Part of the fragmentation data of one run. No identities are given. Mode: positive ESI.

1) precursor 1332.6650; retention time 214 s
[290.8827,7128] [348.8850,7914] [406.9281,7675] [464.8841,6371] [618.6522,6537] [714.1058,6030] [906.3329,5688] [964.2398,5869] [1329.7283,6362] [1330.8854,9999]

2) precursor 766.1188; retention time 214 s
[188.9891,1255] [257.0811,1525] [283.0347,1315] [543.2413,1202] [713.2842,2780] [715.2219,1886] [731.3352,5512] [749.2736,9999] [750.2669,2251] [763.6683,1561]

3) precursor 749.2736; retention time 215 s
[189.0769,2541] [323.1613,3091] [325.1503,1886] [381.1754,4421] [421.1577,2021] [543.1946,3010] [713.2169,3003] [730.7075,1902] [731.3752,9999] [747.2967,2702]

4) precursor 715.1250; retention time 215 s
[187.0118,5513] [224.9776,9999] [227.1335,7255] [317.1265,5585] [529.3885,4951] [633.1600,4089] [695.1317,6930] [696.1550,5802] [697.2853,6547] [713.3441,9758]

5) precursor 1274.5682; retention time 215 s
[290.9941,4799] [348.8724,6406] [560.4341,4746] [618.7051,5834] [672.1458,4812] [676.6787,7333] [821.7960,5117] [964.2403,6049] [1271.3922,5571] [1272.3956,9999]

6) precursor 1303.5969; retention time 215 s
[291.0168,2854] [349.0605,2907] [406.9426,2585] [502.5477,2917] [676.7326,2291] [763.5566,2597] [1022.2807,2622] [1023.3103,2220] [1300.4532,5253] [1301.5115,9999]

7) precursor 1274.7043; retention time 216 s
[291.0002,6143] [349.0095,6446] [406.9008,6636] [792.6346,5524] [850.4937,5751] [879.3362,5557] [964.3199,6160] [1254.4172,5714] [1271.4441,7903] [1272.5513,9999]

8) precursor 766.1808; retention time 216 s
[256.9604,1822] [713.1980,2871] [715.2786,2895] [731.1899,6772] [732.2530,1313] [748.4149,1693] [749.2397,9999] [750.2670,2289] [763.6374,1792] [764.5143,2071]

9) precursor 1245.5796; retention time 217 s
[328.2427,4091] [348.8369,4052] [560.8524,3530] [589.4336,3220] [676.6772,3974] [793.2388,3432] [848.3840,4028] [1022.3828,3652] [1242.5459,4553] [1243.4797,9999]

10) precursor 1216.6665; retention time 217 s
[291.1340,7290] [348.9404,9371] [502.8314,8100] [560.5388,9007] [647.6982,9604] [672.1840,7478] [676.6647,7498] [772.2391,7989] [790.3215,7154] [1214.2341,9999]

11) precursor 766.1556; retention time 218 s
[256.9521,1537] [543.3353,1482] [713.2629,2976] [715.2255,1644] [731.3138,5444] [746.9765,1504] [748.1552,1285] [749.2881,9999] [750.3582,1972] [764.5895,2140]

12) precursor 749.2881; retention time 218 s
[323.0975,2920] [327.1168,1649] [461.1768,1877] [543.3300,4650] [555.2598,1650] [625.3892,2140] [729.2154,2384] [731.3321,9999] [732.2798,2485] [749.2908,6713]

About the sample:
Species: Natranaeroarchaeum aerophilus
Acquired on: LTQ XL
Setting: hypersaline lake isolate
Material: archaeal biomass lipid extract
Data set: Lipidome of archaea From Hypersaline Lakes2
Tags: amylolytic natronoarchaea, sulfur-respiring haloarchaea, hypersaline lakes, lipids, archaea
